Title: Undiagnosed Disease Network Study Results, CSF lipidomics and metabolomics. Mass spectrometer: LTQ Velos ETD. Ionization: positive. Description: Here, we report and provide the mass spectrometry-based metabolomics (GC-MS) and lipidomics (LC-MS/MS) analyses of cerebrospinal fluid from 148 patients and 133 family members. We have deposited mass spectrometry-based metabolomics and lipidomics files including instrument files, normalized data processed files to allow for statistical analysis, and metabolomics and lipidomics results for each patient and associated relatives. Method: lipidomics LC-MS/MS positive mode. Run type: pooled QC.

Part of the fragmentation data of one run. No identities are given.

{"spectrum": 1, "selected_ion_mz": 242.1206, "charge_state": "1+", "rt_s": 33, "peak_list": {"80.980": 3005,"148.173": 1049,"153.189": 1752,"155.114": 850,"164.888": 428,"168.154": 4304,"170.185": 2976,"179.173": 1763,"180.855": 2798,"182.062": 10000,"184.158": 733,"196.202": 4983,"197.935": 1986,"198.933": 696,"200.125": 6172,"206.214": 980,"207.258": 1406,"210.182": 2057,"211.907": 2169,"213.889": 3147,"224.217": 9497,"225.223": 6948}}

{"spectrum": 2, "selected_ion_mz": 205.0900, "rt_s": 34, "peak_list": {"143.104": 1538,"145.051": 1652,"146.916": 1383,"149.020": 10000,"158.950": 3977,"163.082": 3027,"163.915": 595,"177.054": 2426,"181.996": 1024,"187.204": 7280,"188.205": 1282}}

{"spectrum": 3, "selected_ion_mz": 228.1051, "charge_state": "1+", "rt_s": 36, "peak_list": {"103.081": 595,"146.908": 606,"152.008": 441,"153.100": 485,"164.870": 2202,"168.177": 1553,"175.066": 6143,"182.225": 1194,"184.060": 1692,"185.112": 754,"186.067": 941,"186.901": 1376,"191.211": 660,"193.195": 9648,"210.230": 6699,"211.115": 10000}}

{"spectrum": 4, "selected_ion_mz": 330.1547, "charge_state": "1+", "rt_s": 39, "peak_list": {"73.083": 528,"145.046": 2802,"165.142": 625,"175.940": 524,"186.039": 10000,"187.163": 1307,"206.864": 1986,"211.058": 460,"213.124": 520,"215.220": 625,"229.976": 507,"238.284": 618,"241.245": 428,"245.043": 888,"247.925": 682,"254.872": 505,"256.781": 962,"258.092": 4744,"262.139": 792,"269.004": 2717,"270.097": 1992,"270.922": 2633,"272.136": 4176,"272.996": 1483,"284.253": 689,"285.947": 457,"292.118": 1005,"294.058": 446,"294.896": 981,"302.957": 640,"311.706": 2339,"313.212": 3333}}

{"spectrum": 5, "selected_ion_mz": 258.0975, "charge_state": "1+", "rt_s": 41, "peak_list": {"56.933": 1406,"97.104": 750,"159.010": 911,"168.074": 442,"169.151": 426,"184.217": 602,"186.215": 1237,"187.007": 1105,"188.176": 1149,"189.158": 511,"190.235": 403,"194.015": 1086,"198.102": 675,"199.034": 2005,"199.957": 1163,"212.080": 1259,"213.148": 2021,"220.059": 1167,"222.137": 549,"223.220": 885,"230.238": 2648,"240.084": 8582,"241.128": 10000}}

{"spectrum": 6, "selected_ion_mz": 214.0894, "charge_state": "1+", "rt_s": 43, "peak_list": {"72.028": 1198,"81.109": 1526,"88.046": 2234,"99.118": 533,"137.098": 1152,"139.119": 1646,"142.118": 1583,"143.139": 3142,"146.176": 3464,"155.134": 831,"155.856": 1367,"158.035": 2037,"167.820": 2593,"170.136": 2729,"173.048": 1705,"179.120": 6953,"186.043": 1609,"195.190": 749,"196.217": 9937,"197.139": 10000}}

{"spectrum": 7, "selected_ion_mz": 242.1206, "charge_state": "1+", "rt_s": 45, "peak_list": {"81.020": 6445,"95.090": 3660,"98.125": 1741,"123.060": 1357,"125.934": 1085,"133.152": 1843,"140.092": 1035,"142.039": 745,"147.103": 770,"150.074": 571,"156.900": 693,"168.195": 2598,"169.136": 1510,"170.940": 1624,"180.982": 1175,"181.997": 4348,"183.170": 1125,"185.167": 548,"196.227": 4189,"199.107": 2042,"200.180": 2302,"200.958": 1603,"214.144": 1121,"224.136": 10000,"225.143": 5063}}

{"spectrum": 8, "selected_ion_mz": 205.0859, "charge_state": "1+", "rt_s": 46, "peak_list": {"123.051": 506,"145.110": 1533,"147.057": 947,"149.131": 10000,"159.097": 1473,"177.188": 1163,"187.059": 1214,"188.099": 445}}

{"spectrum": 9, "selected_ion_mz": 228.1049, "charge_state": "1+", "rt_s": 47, "peak_list": {"70.004": 914,"165.074": 1075,"168.115": 1661,"170.217": 626,"193.217": 8564,"197.216": 485,"210.088": 5615,"211.216": 10000}}

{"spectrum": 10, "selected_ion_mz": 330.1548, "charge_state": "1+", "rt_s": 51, "peak_list": {"123.114": 769,"128.957": 624,"145.150": 3790,"186.129": 10000,"187.023": 664,"198.252": 873,"198.984": 819,"207.144": 2971,"210.188": 663,"211.037": 524,"213.208": 1024,"216.275": 1801,"233.802": 490,"238.286": 1261,"245.014": 1201,"247.920": 822,"256.100": 2002,"258.164": 2039,"259.115": 491,"262.134": 480,"267.211": 625,"268.225": 1173,"269.126": 633,"270.260": 5894,"270.986": 1665,"272.177": 1314,"273.321": 488,"284.027": 652,"286.053": 1497,"288.928": 2031,"293.169": 512,"293.977": 981,"306.778": 513,"311.215": 832,"312.154": 6275,"313.150": 3729}}

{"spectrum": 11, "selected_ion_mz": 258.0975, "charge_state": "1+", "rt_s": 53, "peak_list": {"91.125": 658,"95.050": 1140,"164.203": 612,"166.125": 1159,"172.796": 3636,"183.082": 1437,"184.049": 747,"186.021": 958,"188.119": 1789,"189.185": 700,"196.075": 752,"198.182": 2693,"199.105": 2530,"200.763": 3617,"211.144": 1358,"213.058": 1495,"215.027": 1337,"217.125": 1357,"219.983": 1145,"222.134": 3352,"223.277": 1395,"226.219": 3407,"230.231": 1262,"231.048": 695,"234.816": 1151,"239.176": 1163,"240.139": 10000,"240.993": 6217}}

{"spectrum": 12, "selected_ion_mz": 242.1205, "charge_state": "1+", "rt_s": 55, "peak_list": {"81.054": 3933,"121.002": 986,"123.089": 995,"133.103": 520,"157.020": 2448,"182.143": 8472,"194.929": 999,"196.112": 2620,"198.014": 905,"199.988": 3904,"200.931": 1709,"206.126": 3325,"219.033": 1077,"224.075": 9868,"225.131": 10000}}

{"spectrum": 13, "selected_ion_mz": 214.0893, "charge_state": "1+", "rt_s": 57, "peak_list": {"70.952": 450,"80.998": 2020,"83.070": 757,"85.086": 1746,"91.122": 403,"99.074": 455,"154.016": 1233,"155.135": 537,"158.144": 2844,"160.071": 2455,"168.145": 554,"170.205": 1074,"172.096": 605,"173.005": 3970,"177.098": 858,"178.141": 1860,"179.188": 555,"186.099": 1058,"195.166": 1476,"196.214": 10000,"197.189": 7520}}

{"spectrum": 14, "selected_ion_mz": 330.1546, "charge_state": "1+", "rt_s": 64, "peak_list": {"98.115": 721,"101.056": 559,"106.023": 571,"145.059": 5633,"186.064": 10000,"186.912": 2151,"196.031": 685,"198.112": 673,"201.135": 495,"207.089": 2488,"208.839": 654,"211.032": 2361,"213.270": 910,"227.224": 721,"238.067": 1804,"244.885": 1682,"249.037": 1337,"251.963": 520,"252.989": 1284,"255.269": 1867,"256.282": 1599,"258.219": 2488,"262.257": 878,"268.324": 1021,"270.047": 1883,"270.948": 2302,"271.970": 2326,"273.076": 1665,"288.822": 2749,"289.859": 857,"291.979": 642,"294.081": 1857,"295.260": 1769,"311.207": 2141,"312.215": 8312,"313.070": 5126}}

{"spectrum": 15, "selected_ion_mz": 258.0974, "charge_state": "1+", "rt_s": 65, "peak_list": {"81.020": 424,"115.077": 692,"158.008": 512,"168.022": 671,"173.037": 2249,"180.193": 536,"183.179": 622,"186.203": 1700,"188.110": 576,"194.938": 770,"197.977": 3318,"199.948": 3049,"201.157": 1063,"214.177": 836,"216.121": 2216,"216.898": 3650,"220.023": 461,"240.154": 10000,"241.172": 4771}}

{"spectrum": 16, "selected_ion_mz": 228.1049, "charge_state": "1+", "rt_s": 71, "peak_list": {"109.057": 868,"142.094": 647,"167.999": 895,"175.210": 4409,"182.125": 1243,"186.164": 1248,"187.090": 814,"188.002": 442,"192.248": 1104,"193.195": 7324,"210.177": 3257,"211.206": 10000}}

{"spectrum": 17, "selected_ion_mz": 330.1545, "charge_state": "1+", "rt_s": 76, "peak_list": {"123.079": 578,"138.956": 446,"145.127": 2769,"148.131": 633,"169.088": 748,"186.108": 10000,"187.189": 1041,"207.102": 1537,"210.957": 1223,"212.953": 552,"220.167": 593,"227.255": 508,"231.130": 575,"242.152": 729,"244.302": 702,"245.014": 1472,"253.165": 513,"254.052": 433,"256.167": 1259,"258.119": 1939,"270.169": 2504,"271.007": 1764,"272.173": 2592,"272.991": 1190,"281.204": 481,"285.313": 414,"286.244": 885,"287.143": 447,"289.013": 2958,"293.953": 1958,"295.022": 1451,"302.171": 805,"308.056": 515,"311.350": 4398,"312.217": 6306,"313.238": 3788}}

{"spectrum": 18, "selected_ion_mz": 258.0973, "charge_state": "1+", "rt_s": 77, "peak_list": {"109.117": 4473,"127.105": 420,"173.208": 1374,"198.077": 1942,"198.876": 1219,"200.074": 1582,"210.962": 1353,"212.129": 2387,"215.969": 521,"216.921": 5474,"234.185": 547,"239.933": 8509,"241.231": 10000}}

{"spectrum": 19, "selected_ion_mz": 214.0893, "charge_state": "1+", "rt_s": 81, "peak_list": {"72.070": 2654,"81.009": 5757,"99.027": 552,"115.986": 1201,"126.021": 2561,"154.038": 5405,"156.120": 2111,"158.065": 3035,"168.218": 1017,"171.195": 718,"173.020": 7690,"177.189": 1102,"178.217": 6006,"186.052": 2054,"187.881": 859,"191.828": 803,"196.043": 10000,"197.192": 1583,"199.099": 847}}

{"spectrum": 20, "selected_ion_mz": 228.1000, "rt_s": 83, "peak_list": {"108.101": 1373,"128.987": 628,"135.905": 1854,"165.156": 527,"168.088": 1704,"175.195": 1847,"192.161": 1576,"193.204": 8555,"210.122": 5444,"211.131": 10000}}

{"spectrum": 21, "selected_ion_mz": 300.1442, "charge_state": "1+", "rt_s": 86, "peak_list": {"153.020": 551,"169.056": 588,"184.933": 781,"210.111": 654,"215.018": 2766,"239.875": 1068,"240.990": 1865,"242.080": 931,"254.227": 499,"255.248": 1510,"257.271": 820,"258.886": 1957,"264.875": 984,"282.190": 10000,"283.191": 8850,"283.922": 465}}

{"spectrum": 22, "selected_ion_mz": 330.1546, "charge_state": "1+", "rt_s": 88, "peak_list": {"111.108": 635,"130.156": 854,"145.026": 2058,"169.072": 667,"186.040": 10000,"193.139": 427,"207.153": 918,"210.973": 1969,"217.097": 909,"226.057": 558,"230.116": 426,"232.263": 407,"241.049": 798,"244.992": 2204,"254.251": 499,"258.154": 2479,"267.031": 584,"270.097": 4323,"271.089": 1996,"272.166": 2570,"272.847": 961,"276.753": 472,"284.017": 1088,"287.957": 992,"289.054": 1624,"292.972": 454,"294.009": 1794,"295.129": 890,"298.825": 1355,"302.171": 542,"311.301": 1487,"312.271": 3601,"313.201": 3317}}

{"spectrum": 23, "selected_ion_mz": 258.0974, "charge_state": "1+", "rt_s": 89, "peak_list": {"80.999": 431,"142.012": 462,"174.161": 809,"184.194": 685,"186.139": 3689,"186.990": 738,"197.990": 4444,"198.926": 1878,"199.997": 2425,"213.154": 410,"213.975": 2853,"215.093": 613,"216.107": 1221,"220.201": 614,"221.099": 484,"221.958": 481,"229.938": 1462,"235.070": 838,"240.162": 10000,"241.210": 9993}}

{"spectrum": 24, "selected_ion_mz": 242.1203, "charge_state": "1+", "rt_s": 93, "peak_list": {"81.007": 834,"106.131": 917,"109.111": 1004,"131.947": 1062,"142.114": 704,"153.165": 569,"156.919": 448,"182.079": 2690,"196.171": 439,"198.220": 818,"200.119": 2427,"200.896": 2290,"206.084": 669,"206.956": 862,"213.270": 482,"218.868": 1337,"220.820": 456,"224.199": 10000,"225.187": 2761}}

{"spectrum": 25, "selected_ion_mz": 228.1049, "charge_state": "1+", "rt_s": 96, "peak_list": {"151.166": 1204,"168.214": 2051,"169.063": 2324,"170.151": 583,"180.235": 902,"182.015": 823,"184.027": 726,"186.095": 918,"187.136": 1953,"193.120": 10000,"210.109": 5464,"211.141": 7158}}

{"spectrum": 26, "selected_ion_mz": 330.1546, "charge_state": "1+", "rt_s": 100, "peak_list": {"135.059": 578,"143.962": 415,"145.107": 1896,"161.071": 567,"163.151": 477,"169.123": 925,"174.093": 622,"186.032": 10000,"207.009": 1258,"211.035": 600,"220.191": 423,"238.189": 985,"244.861": 2298,"254.044": 457,"255.212": 1439,"256.111": 1294,"258.050": 2215,"261.205": 507,"269.911": 3806,"270.976": 1994,"272.305": 1558,"273.025": 726,"286.061": 1192,"289.908": 423,"291.068": 414,"292.877": 433,"293.925": 3356,"295.115": 1948,"304.051": 410,"307.329": 484,"311.379": 1202,"312.279": 1860,"313.312": 5062}}

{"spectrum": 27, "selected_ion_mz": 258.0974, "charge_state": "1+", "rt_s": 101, "peak_list": {"90.087": 418,"110.002": 723,"146.007": 1214,"165.153": 911,"172.873": 699,"179.968": 478,"197.025": 694,"198.051": 1100,"198.967": 1964,"212.183": 2167,"214.265": 1188,"216.188": 2540,"216.968": 4522,"220.070": 604,"223.265": 1443,"232.878": 1334,"233.985": 543,"239.977": 3200,"241.151": 10000}}

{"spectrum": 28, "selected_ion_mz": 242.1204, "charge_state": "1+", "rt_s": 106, "peak_list": {"73.039": 587,"81.010": 1456,"83.002": 568,"104.033": 1396,"140.064": 914,"157.034": 2146,"170.212": 2028,"180.945": 1957,"182.050": 9854,"183.155": 2812,"184.175": 1201,"184.946": 760,"194.017": 2031,"196.213": 3196,"198.049": 2939,"200.184": 6147,"201.023": 1870,"206.019": 479,"207.069": 792,"224.229": 6738,"225.204": 10000}}

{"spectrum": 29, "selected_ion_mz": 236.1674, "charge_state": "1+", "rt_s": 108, "peak_list": {"104.041": 10000,"159.196": 817,"171.134": 1718,"218.197": 1954}}

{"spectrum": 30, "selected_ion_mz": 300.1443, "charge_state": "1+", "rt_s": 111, "peak_list": {"143.065": 484,"168.147": 1346,"174.035": 642,"186.005": 588,"214.887": 746,"216.097": 608,"235.037": 649,"239.186": 417,"240.098": 1112,"241.000": 1353,"242.205": 1500,"249.261": 681,"256.063": 639,"264.230": 509,"265.181": 1034,"282.037": 5038,"283.177": 10000}}

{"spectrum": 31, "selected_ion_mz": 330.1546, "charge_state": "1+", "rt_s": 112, "peak_list": {"73.048": 1359,"114.933": 454,"122.981": 449,"129.993": 497,"145.097": 1963,"186.070": 10000,"187.011": 477,"197.161": 652,"202.997": 1045,"207.256": 1187,"218.085": 753,"220.052": 719,"237.799": 1546,"244.131": 620,"244.934": 1599,"253.018": 570,"254.139": 833,"256.323": 3396,"258.068": 1803,"267.114": 1263,"269.078": 665,"270.238": 2961,"272.279": 1360,"272.962": 575,"284.206": 466,"285.919": 1168,"289.028": 531,"293.261": 470,"293.950": 692,"295.058": 1055,"297.247": 842,"302.051": 837,"311.346": 2587,"312.266": 3996,"313.196": 4007,"315.344": 438}}

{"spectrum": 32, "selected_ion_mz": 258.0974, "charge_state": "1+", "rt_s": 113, "peak_list": {"105.061": 1872,"109.027": 455,"165.167": 637,"172.981": 2638,"174.129": 413,"195.154": 600,"198.041": 914,"199.046": 706,"199.909": 1706,"205.176": 588,"215.980": 2692,"216.946": 1354,"235.026": 1172,"240.174": 9908,"241.158": 10000,"243.987": 755}}

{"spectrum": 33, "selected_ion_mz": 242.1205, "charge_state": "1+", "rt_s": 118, "peak_list": {"81.104": 4661,"106.097": 1572,"115.027": 1021,"127.063": 3660,"135.158": 420,"174.204": 986,"182.108": 10000,"185.238": 721,"186.121": 2030,"194.067": 1190,"195.941": 4053,"197.009": 937,"198.116": 3416,"199.928": 6919,"201.143": 2656,"205.216": 1632,"206.109": 1037,"208.103": 1217,"212.068": 4065,"213.995": 5317,"224.166": 6538,"225.266": 3628}}

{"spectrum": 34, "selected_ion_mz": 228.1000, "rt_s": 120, "peak_list": {"87.080": 836,"135.140": 1259,"136.070": 1023,"143.086": 515,"155.073": 458,"156.163": 497,"165.168": 411,"170.095": 2462,"175.194": 4863,"182.185": 1009,"187.054": 1559,"192.172": 3064,"193.154": 6846,"210.245": 4187,"211.179": 10000}}

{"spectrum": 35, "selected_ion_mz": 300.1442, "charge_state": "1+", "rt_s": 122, "peak_list": {"168.149": 987,"178.075": 1043,"197.027": 1080,"198.178": 1296,"199.925": 864,"214.831": 1248,"222.116": 402,"225.250": 626,"228.951": 1550,"230.293": 617,"240.217": 2458,"241.092": 2217,"241.940": 1397,"242.984": 2109,"247.131": 2005,"254.195": 1147,"256.095": 422,"258.145": 2131,"258.970": 1001,"264.044": 1422,"264.902": 1237,"282.069": 10000,"283.192": 9508}}

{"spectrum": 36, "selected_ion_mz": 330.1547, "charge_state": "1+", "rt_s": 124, "peak_list": {"73.095": 553,"145.175": 2742,"160.975": 456,"175.158": 436,"181.122": 462,"186.072": 10000,"186.987": 991,"207.198": 2951,"215.090": 685,"216.153": 546,"218.220": 552,"245.066": 2044,"248.060": 569,"252.220": 496,"253.208": 874,"254.074": 1007,"255.274": 833,"258.186": 2518,"267.300": 425,"268.320": 647,"269.223": 1208,"270.158": 2729,"270.880": 3303,"272.071": 3029,"273.112": 3067,"285.911": 951,"286.910": 1268,"292.956": 825,"294.035": 2867,"295.320": 948,"303.039": 405,"312.266": 6904,"313.185": 1652}}

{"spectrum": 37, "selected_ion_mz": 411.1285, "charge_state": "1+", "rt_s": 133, "peak_list": {"127.015": 2717,"197.058": 1453,"227.068": 10000,"353.076": 1376,"368.229": 1310}}

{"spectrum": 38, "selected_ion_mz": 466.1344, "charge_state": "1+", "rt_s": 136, "peak_list": {"114.066": 10000,"127.015": 1724,"197.057": 950,"227.068": 5796,"353.076": 712}}

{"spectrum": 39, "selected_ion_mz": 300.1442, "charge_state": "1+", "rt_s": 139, "peak_list": {"268.151": 514,"282.172": 1819,"283.179": 10000}}

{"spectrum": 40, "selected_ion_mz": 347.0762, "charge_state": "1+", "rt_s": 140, "peak_list": {"167.132": 401,"202.253": 407,"217.128": 451,"221.125": 425,"227.115": 812,"229.135": 533,"233.192": 542,"253.145": 403,"257.233": 1027,"259.276": 911,"272.160": 481,"283.143": 698,"287.151": 1641,"288.299": 417,"289.129": 2440,"301.226": 677,"302.138": 530,"303.110": 1521,"304.200": 533,"305.205": 433,"311.148": 1006,"315.045": 6152,"319.190": 557,"328.127": 1920,"329.154": 10000,"330.124": 3079,"338.382": 2325}}
